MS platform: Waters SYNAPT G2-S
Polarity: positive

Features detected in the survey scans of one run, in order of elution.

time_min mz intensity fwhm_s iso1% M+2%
18.22 523.592 3.2e2 30 - -
18.24 788.886 3.3e2 27 - -
18.26 144.100 4.7e2 38 - -
18.26 577.366 3.3e2 8 - -
18.26 354.278 3.2e2 22 - -
18.26 275.045 2.9e2 10 - -
18.26 372.092 2.8e2 8 - -
18.28 333.052 3.0e2 7 - -
18.30 529.508 3.7e2 68 - -
18.30 267.002 3.1e2 11 - -
18.30 377.094 3.1e2 26 - -
18.32 783.134 5.8e2 24 - -
18.32 334.135 5.4e2 12 - -
18.32 440.168 5.3e2 20 - -
18.32 277.101 4.6e2 33 - -
18.32 634.102 3.8e2 26 - -
18.32 242.280 3.7e2 41 - -
18.32 679.430 2.9e2 25 - -
18.36 615.169 3.8e2 32 - -
18.36 368.418 3.2e2 18 - -
18.36 411.134 2.9e2 29 - -
18.36 531.526 2.8e2 24 - -
18.37 332.303 4.1e2 22 - -
18.39 283.087 4.7e2 12 - -
18.39 547.349 3.9e2 10 - -
18.41 402.406 4.0e2 12 - -
18.41 784.136 3.3e2 8 - -
18.41 503.327 3.2e2 42 - -
18.41 725.507 2.9e2 18 - -
18.42 492.178 3.0e2 21 - -
18.44 634.106 3.5e2 30 - -
18.44 424.195 3.3e2 13 - -
18.46 371.096 2.9e2 7 - -
18.48 474.459 5.8e2 22 - -
18.48 363.307 3.3e2 14 - -
18.49 306.303 4.6e2 30 - -
18.49 639.269 4.3e2 31 - -
18.51 505.098 2.9e2 26 - -
18.53 591.376 4.0e2 19 - -
18.54 364.136 2.8e2 11 - -
18.57 321.126 4.7e2 17 - -
18.57 418.235 3.8e2 10 - -
18.57 557.087 3.8e2 32 - -
18.57 665.414 2.9e2 11 - -
18.57 192.135 2.8e2 10 - -
18.59 783.138 6.0e2 21 39 -
18.59 196.941 4.7e2 58 - -
18.59 409.178 4.3e2 11 - -
18.59 394.434 4.1e2 32 - -
18.59 388.061 3.9e2 46 - -
18.59 494.188 3.6e2 10 - -
18.59 162.897 3.4e2 36 - -
18.59 360.333 3.2e2 11 - -
18.61 361.069 4.4e2 12 - -
18.61 365.150 4.4e2 41 - -
18.61 404.090 4.4e2 73 - -
18.61 233.074 3.4e2 24 - -
18.61 352.103 3.1e2 35 - -
18.61 543.560 3.0e2 14 - -
18.61 118.064 3.0e2 9 - -
18.61 277.114 2.9e2 9 - -
18.62 373.182 3.9e2 12 - -
18.62 621.388 3.5e2 28 - -
18.62 391.084 3.4e2 8 - -
18.62 381.246 3.3e2 29 - -
18.62 305.059 3.0e2 13 - -
18.64 571.596 4.4e2 8 - -
18.64 635.406 4.4e2 15 - -
18.64 445.285 4.1e2 28 - -
18.64 343.068 3.7e2 25 - -
18.64 489.311 3.6e2 62 - -
18.64 440.165 3.5e2 11 - -
18.64 531.525 3.2e2 21 - -
18.66 148.995 6.0e2 46 - -
18.66 130.158 5.8e2 18 - -
18.66 420.234 4.8e2 14 - -
18.66 542.557 4.6e2 60 - -
18.66 502.492 3.8e2 24 - -
18.66 286.989 3.2e2 17 - -
18.66 419.119 2.9e2 29 - -
18.68 440.170 5.5e2 59 - -
18.68 326.963 3.4e2 13 - -
18.69 468.384 3.6e2 45 - -
18.69 361.083 3.1e2 11 - -
18.69 240.060 2.9e2 16 - -
18.69 679.433 2.9e2 11 - -
18.71 242.280 4.3e2 23 - -
18.71 357.063 3.9e2 17 - -
18.71 577.362 3.8e2 25 - -
18.71 689.198 3.1e2 6 - -
18.71 437.098 3.0e2 16 - -
18.71 158.095 3.0e2 17 - -
18.71 139.986 2.9e2 53 - -
18.73 133.062 5.8e2 34 - -
18.73 230.136 4.7e2 15 - -
18.73 365.105 3.8e2 44 - -
18.73 351.149 3.7e2 15 - -
18.73 401.260 3.7e2 31 - -
18.73 459.301 3.0e2 14 - -
18.73 253.224 2.9e2 13 - -
